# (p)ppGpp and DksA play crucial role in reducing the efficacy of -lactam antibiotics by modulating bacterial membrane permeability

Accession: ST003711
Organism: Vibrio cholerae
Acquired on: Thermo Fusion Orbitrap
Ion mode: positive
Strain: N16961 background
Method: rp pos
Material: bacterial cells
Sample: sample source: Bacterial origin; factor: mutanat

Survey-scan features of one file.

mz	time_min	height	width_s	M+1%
250.201	2.55	4.1e3	23	-
173.080	2.55	3.8e3	18	-
285.279	2.58	2.0e4	158	-
119.086	2.58	1.5e4	191	-
131.107	2.58	6.3e3	99	-
179.106	2.58	5.4e3	12	-
142.131	2.58	5.0e3	39	-
175.148	2.58	4.7e3	76	-
81.053	2.58	4.7e3	18	-
241.253	2.58	4.1e3	30	-
153.034	2.58	3.0e3	16	-
130.965	2.61	2.4e4	20	-
255.268	2.61	1.4e4	165	-
167.107	2.61	1.4e4	144	-
344.111	2.61	7.1e3	23	-
146.974	2.61	7.0e3	152	-
166.986	2.61	5.9e3	163	-
119.070	2.61	5.7e3	71	-
130.131	2.61	5.1e3	18	-
104.071	2.61	4.4e3	9	-
100.112	2.61	4.1e3	16	-
241.205	2.61	3.7e3	11	-
265.180	2.61	3.4e3	14	-
106.992	2.64	1.0e4	122	-
239.095	2.64	9.0e3	126	-
535.188	2.64	8.6e3	18	-
362.139	2.64	6.8e3	133	-
304.105	2.64	6.3e3	18	-
290.135	2.64	5.9e3	11	-
145.086	2.64	4.6e3	11	-
139.139	2.64	4.4e3	34	-
449.122	2.64	4.0e3	20	-
270.251	2.64	3.7e3	11	-
149.045	2.67	1.1e4	142	-
369.352	2.67	6.9e3	174	-
90.063	2.67	4.5e3	32	-
223.097	2.67	4.4e3	16	-
267.268	2.67	4.3e3	11	-
131.002	2.67	4.2e3	18	-
189.164	2.67	4.1e3	12	-
136.076	2.70	3.8e4	11	-
118.943	2.70	3.5e4	131	-
246.145	2.70	1.4e4	9	-
123.044	2.70	1.3e4	14	-
163.018	2.70	1.2e4	183	-
197.190	2.70	1.1e4	181	-
125.003	2.70	9.1e3	108	-
184.969	2.70	7.3e3	53	-
201.185	2.70	6.6e3	152	-
468.102	2.70	6.4e3	19	-
266.034	2.70	6.0e3	7	-
332.280	2.70	5.6e3	76	-
143.118	2.70	5.4e3	11	-
237.184	2.70	4.9e3	19	-
280.097	2.70	4.4e3	35	-
95.049	2.70	4.0e3	12	-
227.938	2.73	1.2e4	82	-
235.246	2.73	1.0e4	133	-
265.085	2.73	9.6e3	12	-
253.253	2.73	7.1e3	175	-
147.044	2.73	6.9e3	7	-
153.054	2.73	4.4e3	27	-
101.023	2.73	4.2e3	21	-
139.039	2.73	3.9e3	14	-
234.952	2.73	3.8e3	18	-
207.159	2.73	3.6e3	11	-
130.965	2.76	2.6e4	16	-
97.065	2.76	1.5e4	441	-
115.038	2.76	6.6e3	16	-
128.115	2.76	6.1e3	174	-
179.107	2.76	5.6e3	39	-
272.267	2.76	5.0e3	35	-
406.353	2.79	1.3e4	7	-
154.084	2.79	7.5e3	7	-
97.008	2.79	4.6e3	28	-
172.141	2.79	4.5e3	9	-
115.087	2.79	4.0e3	21	-
236.173	2.79	3.8e3	25	-
185.165	2.82	1.5e4	12	-
258.251	2.82	7.1e3	174	-
74.068	2.82	6.9e3	133	-
86.105	2.82	6.2e3	167	-
227.164	2.82	6.1e3	110	-
229.144	2.82	3.6e3	11	-
124.120	2.82	3.5e3	16	-
75.081	2.85	1.0e4	158	-
164.057	2.85	4.9e3	7	-
111.055	2.85	4.3e3	51	-
197.117	2.85	3.8e3	48	-
219.134	2.88	3.0e4	9	-
141.091	2.88	1.5e4	19	-
159.138	2.88	1.3e4	170	-
133.101	2.88	1.3e4	19	-
79.054	2.88	8.8e3	230	-
265.253	2.88	8.5e3	319	-
299.100	2.88	6.9e3	7	-
300.061	2.88	5.5e3	73	-
243.196	2.88	4.4e3	19	-
165.091	2.91	3.9e4	25	-
260.197	2.91	9.9e3	7	-
